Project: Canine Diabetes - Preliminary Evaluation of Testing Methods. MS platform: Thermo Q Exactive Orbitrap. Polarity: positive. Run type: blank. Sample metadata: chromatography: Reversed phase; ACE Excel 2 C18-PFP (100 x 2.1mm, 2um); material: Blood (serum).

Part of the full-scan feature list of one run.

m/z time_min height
246.0651 11.45 6.0e5
631.2726 11.45 5.4e5
476.1936 11.45 4.9e5
609.2916 11.45 4.3e5
304.1407 11.45 4.0e5
117.0564 11.45 3.8e5
324.1220 11.45 3.1e5
343.1053 11.45 2.8e5
143.0722 11.45 1.9e5
261.1588 11.45 1.8e5
120.0254 11.45 1.7e5
626.3169 11.45 1.6e5
98.0964 11.45 1.6e5
173.5200 11.45 1.5e5
74.0235 11.45 1.4e5
193.5492 11.45 1.1e5
665.2092 11.45 9.8e4
271.0680 11.45 8.9e4
187.0863 11.45 4.8e5
296.0911 11.45 4.4e5
183.5653 11.45 4.3e5
402.0944 11.45 2.8e5
97.0760 11.45 2.7e5
369.0866 11.45 2.2e5
154.5389 11.45 1.9e5
115.0536 11.45 1.3e5
261.0863 11.45 1.3e5
205.5597 11.45 1.2e5
322.1747 11.45 1.2e5
284.0696 11.45 9.0e4
328.0595 11.45 6.9e5
350.2065 11.45 4.2e5
336.1911 11.45 3.6e5
147.0677 11.45 3.3e5
151.5441 11.45 3.3e5
232.0798 11.45 3.2e5
424.3259 11.45 2.9e5
191.5513 11.45 2.8e5
647.2382 11.45 2.5e5
288.5729 11.45 2.0e5
194.0333 11.45 1.8e5
144.0200 11.45 1.2e5
177.0582 11.45 1.2e5
952.3792 11.45 9.4e4
265.0811 11.45 9.4e4
111.5407 11.46 7.2e5
173.0360 11.46 4.1e5
139.9877 11.46 3.9e5
151.5251 11.46 3.4e5
142.5387 11.46 3.2e5
91.5043 11.46 3.0e5
170.5397 11.46 2.9e5
384.1218 11.46 2.6e5
113.0354 11.46 2.5e5
175.5763 11.46 2.3e5
389.1015 11.46 1.9e5
141.9831 11.46 1.6e5
152.5229 11.46 1.4e5
187.0433 11.46 1.1e5
186.0496 11.46 1.0e5
193.0333 11.46 9.4e4
247.0705 11.46 8.8e4
407.2988 11.47 9.4e4
429.2812 11.47 1.3e5
425.3288 11.47 9.0e4
82.0221 11.48 3.8e5
83.5168 11.48 1.3e5
70.0124 11.48 4.7e5
73.5316 11.49 1.4e5
89.0081 11.49 2.8e5
82.0221 11.50 4.4e5
183.0906 11.50 9.5e4
245.1741 11.50 1.4e5
131.5522 11.50 9.4e4
82.0190 11.50 8.7e4
102.0071 11.51 2.5e5
171.0053 11.51 1.1e5
91.5044 11.51 4.9e5
343.2946 11.51 4.6e5
251.1269 11.51 1.0e5
151.0751 11.52 3.2e5
83.5168 11.52 1.6e5
82.0221 11.53 4.3e5
186.0184 11.53 1.1e5
193.9732 11.54 1.7e5
102.0624 11.54 2.2e5
83.5168 11.54 1.5e5
262.1770 11.54 1.1e5
91.5044 11.55 4.4e5
169.1583 11.55 3.2e5
82.5371 11.55 2.3e5
83.5168 11.55 1.7e5
197.1531 11.55 1.3e5
82.0220 11.55 4.1e5
272.2213 11.56 1.2e5
77.9985 11.56 9.6e4
84.9594 11.56 9.4e4
145.0348 11.57 1.0e5
127.1115 11.57 8.9e4
102.0054 11.58 1.9e5
